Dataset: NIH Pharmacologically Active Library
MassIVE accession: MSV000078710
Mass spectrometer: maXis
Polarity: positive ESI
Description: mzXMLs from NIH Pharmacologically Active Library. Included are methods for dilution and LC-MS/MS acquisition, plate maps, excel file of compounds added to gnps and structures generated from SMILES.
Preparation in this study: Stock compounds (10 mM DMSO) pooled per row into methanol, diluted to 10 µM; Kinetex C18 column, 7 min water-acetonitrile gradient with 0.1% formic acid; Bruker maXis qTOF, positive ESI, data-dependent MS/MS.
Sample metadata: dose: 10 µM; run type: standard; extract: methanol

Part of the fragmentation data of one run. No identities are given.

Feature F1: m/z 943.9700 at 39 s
{420.7793, 29.6}  {467.8095, 45.4}  {704.6743, 12.0}  {723.4862, 31.5}  {736.6782, 24.1}  {739.1924, 31.5}  {755.3845, 38.9}  {782.6110, 26.9}  {809.0110, 23.1}  {943.9619, 100.0}

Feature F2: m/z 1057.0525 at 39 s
{136.0722, 100.0}  {479.3220, 26.0}  {530.1160, 29.1}  {582.2327, 38.6}  {589.7489, 26.8}  {784.2990, 26.0}  {786.5916, 31.5}  {943.9687, 59.9}  {943.9931, 52.0}  {944.0156, 89.0}

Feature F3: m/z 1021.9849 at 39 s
{107.9664, 26.8}  {293.2080, 39.4}  {421.2122, 33.1}  {712.6060, 32.3}  {744.9560, 26.8}  {808.5922, 26.0}  {869.8629, 22.8}  {906.8251, 29.9}  {943.9774, 100.0}  {944.9911, 24.4}

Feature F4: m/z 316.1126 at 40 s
{107.0498, 26.8}  {119.0863, 31.1}  {120.0897, 26.8}  {181.1032, 33.5}  {194.0996, 33.5}  {220.0593, 32.9}  {236.9105, 29.9}  {260.0550, 100.0}  {262.0579, 45.7}  {300.0804, 29.3}

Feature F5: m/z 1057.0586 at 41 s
{136.0733, 56.0}  {138.0513, 30.5}  {145.0267, 28.4}  {154.0977, 37.6}  {505.8733, 29.1}  {553.6515, 27.0}  {579.1774, 41.8}  {944.0015, 100.0}  {944.9883, 31.2}  {945.0375, 32.6}

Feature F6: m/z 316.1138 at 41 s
{82.9264, 48.7}  {105.0463, 47.8}  {114.0112, 74.3}  {119.0851, 44.2}  {123.0435, 52.2}  {130.9856, 46.0}  {216.0464, 90.3}  {260.0530, 100.0}  {261.0549, 51.3}  {262.0582, 62.0}

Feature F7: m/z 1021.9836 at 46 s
{301.1856, 20.6}  {366.9096, 32.5}  {528.4905, 24.4}  {703.7290, 30.6}  {715.7604, 24.4}  {914.9650, 20.0}  {939.9499, 23.1}  {943.9927, 100.0}  {944.9881, 20.0}  {945.0331, 26.2}

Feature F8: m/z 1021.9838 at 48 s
{101.0043, 48.9}  {110.9735, 47.9}  {507.8226, 47.9}  {628.7319, 45.8}  {764.7020, 52.1}  {799.6296, 51.1}  {831.1431, 45.8}  {838.7866, 45.8}  {943.9927, 100.0}  {944.9786, 74.5}

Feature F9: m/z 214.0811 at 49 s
{101.0032, 100.0}  {105.0864, 50.5}  {136.0729, 86.3}  {139.0235, 55.8}  {139.0423, 54.7}  {161.9815, 52.6}  {171.1043, 44.2}  {178.9239, 54.7}  {179.0786, 53.7}  {184.9241, 50.5}

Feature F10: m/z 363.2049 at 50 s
{144.0807, 100.0}  {161.9130, 44.7}  {173.1279, 53.2}  {193.0971, 50.0}  {203.9945, 54.2}  {227.1425, 61.7}  {234.0730, 46.8}  {248.0958, 57.5}  {276.1203, 55.3}  {299.1784, 46.8}

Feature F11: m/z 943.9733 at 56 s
{214.9141, 53.8}  {381.8398, 46.2}  {657.0267, 66.2}  {659.1151, 46.2}  {680.5385, 92.3}  {680.6891, 49.2}  {705.6474, 49.2}  {792.9913, 73.8}  {830.6445, 63.1}  {902.3900, 100.0}

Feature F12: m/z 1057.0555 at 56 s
{136.0722, 28.6}  {166.9512, 22.7}  {523.9661, 18.9}  {560.7510, 29.7}  {831.1264, 17.8}  {943.8967, 18.4}  {943.9958, 100.0}  {944.9976, 24.9}  {945.8545, 18.9}  {945.9769, 24.9}

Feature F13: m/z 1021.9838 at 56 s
{407.8724, 47.3}  {494.7440, 45.2}  {599.1199, 38.7}  {695.6847, 43.0}  {729.7265, 36.5}  {786.6257, 36.5}  {818.6018, 47.3}  {879.5883, 35.5}  {943.9872, 100.0}  {944.9916, 37.6}

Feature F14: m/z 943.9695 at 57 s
{226.0221, 100.0}  {442.8431, 77.8}  {461.3701, 86.7}  {563.0908, 84.5}  {576.7657, 75.6}  {708.9235, 82.2}  {710.9971, 80.0}  {805.1491, 88.9}  {862.3768, 80.0}  {875.3250, 88.9}

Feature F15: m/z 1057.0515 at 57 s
{136.0727, 100.0}  {154.0829, 17.4}  {409.0265, 18.4}  {517.2355, 12.1}  {530.6340, 15.5}  {575.0892, 16.4}  {707.6415, 14.0}  {811.5947, 14.0}  {943.9900, 38.2}  {945.0032, 24.2}

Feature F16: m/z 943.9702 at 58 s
{310.8997, 51.0}  {434.9495, 55.1}  {491.7374, 65.3}  {509.0204, 75.5}  {608.4014, 63.2}  {626.6968, 63.2}  {698.0586, 89.7}  {717.2782, 100.0}  {723.2288, 75.5}  {749.2043, 77.5}

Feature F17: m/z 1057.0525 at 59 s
{136.0681, 32.8}  {136.0897, 18.8}  {140.0438, 24.5}  {526.8944, 25.0}  {595.8740, 21.4}  {735.7813, 19.3}  {824.0995, 22.4}  {943.9891, 100.0}  {945.3635, 19.3}  {945.9694, 19.8}

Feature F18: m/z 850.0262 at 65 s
{338.9975, 23.8}  {347.3747, 28.6}  {523.9615, 34.9}  {545.7887, 23.0}  {613.6863, 28.6}  {629.7507, 25.4}  {664.0193, 26.2}  {807.9949, 73.0}  {809.0101, 100.0}  {810.0310, 31.0}

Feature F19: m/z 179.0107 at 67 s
{101.0045, 44.4}  {101.8733, 13.1}  {107.0728, 40.4}  {122.9398, 28.3}  {159.9638, 20.2}  {159.9814, 21.2}  {176.9692, 100.0}  {177.0654, 45.5}

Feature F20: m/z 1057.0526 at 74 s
{136.0744, 39.5}  {245.9938, 28.2}  {512.8361, 45.2}  {646.8372, 34.7}  {909.0506, 33.9}  {940.2188, 45.2}  {943.9768, 100.0}  {944.0781, 28.2}  {944.9849, 40.3}  {1039.9540, 28.2}

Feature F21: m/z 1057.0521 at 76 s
{136.0735, 43.0}  {360.8575, 18.1}  {511.8582, 18.6}  {716.3513, 21.7}  {731.4581, 13.1}  {880.0007, 11.8}  {906.4474, 13.1}  {943.9905, 100.0}  {944.9969, 16.7}  {975.9243, 12.2}

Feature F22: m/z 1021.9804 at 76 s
{212.9662, 27.4}  {360.8423, 34.0}  {462.8119, 28.3}  {534.9249, 34.9}  {545.4814, 47.2}  {922.2640, 29.2}  {943.9886, 100.0}  {944.0342, 73.6}  {945.0151, 28.3}  {946.0067, 28.3}

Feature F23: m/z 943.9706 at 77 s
{186.0352, 95.7}  {527.9136, 89.1}  {544.9818, 78.3}  {545.9599, 65.2}  {622.9155, 82.6}  {632.6250, 73.9}  {645.0102, 69.6}  {665.1677, 91.3}  {711.9998, 100.0}  {877.9525, 76.1}

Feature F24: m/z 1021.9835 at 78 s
{102.1385, 28.0}  {107.9705, 40.9}  {820.9084, 35.5}  {876.1193, 37.6}  {921.9551, 36.5}  {941.9821, 26.9}  {943.9955, 100.0}  {944.9995, 46.2}  {945.0450, 39.8}  {1006.9194, 36.5}

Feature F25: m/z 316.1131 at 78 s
{90.0363, 38.4}  {105.0659, 31.2}  {130.0782, 43.2}  {141.0277, 36.8}  {197.0808, 32.8}  {210.8800, 35.2}  {230.0465, 36.0}  {260.0596, 100.0}  {261.0570, 33.6}  {264.8504, 32.8}

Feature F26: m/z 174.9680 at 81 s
{79.1124, 78.2}  {114.0877, 80.0}  {116.9758, 76.4}  {120.9373, 100.0}  {134.9445, 87.3}  {138.9554, 76.4}  {139.9520, 74.6}  {143.0702, 90.9}  {157.8611, 74.6}  {174.9709, 98.2}

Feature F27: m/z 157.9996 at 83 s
{108.9593, 47.9}  {115.9619, 64.6}  {124.9696, 61.5}  {130.0760, 41.7}  {133.9798, 100.0}  {134.9405, 45.8}  {135.0301, 62.5}  {139.9543, 44.8}  {142.9821, 52.1}  {148.0335, 56.2}

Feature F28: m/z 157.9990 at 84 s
{97.9659, 60.2}  {116.9328, 62.3}  {116.9780, 21.4}  {124.9728, 49.0}  {133.9798, 100.0}  {135.0302, 41.8}

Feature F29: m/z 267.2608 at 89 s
{85.0918, 29.2}  {125.0119, 91.7}  {138.9602, 41.7}  {156.9722, 85.4}  {161.0443, 10.4}  {190.0887, 100.0}  {198.9322, 45.8}  {206.9275, 75.0}  {234.9143, 79.2}

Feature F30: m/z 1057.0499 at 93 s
{136.0707, 43.6}  {280.1299, 21.8}  {404.9827, 19.2}  {509.9504, 24.5}  {546.7276, 27.7}  {635.9435, 18.1}  {849.6754, 26.6}  {943.9879, 100.0}  {944.9772, 46.3}  {945.9999, 20.7}
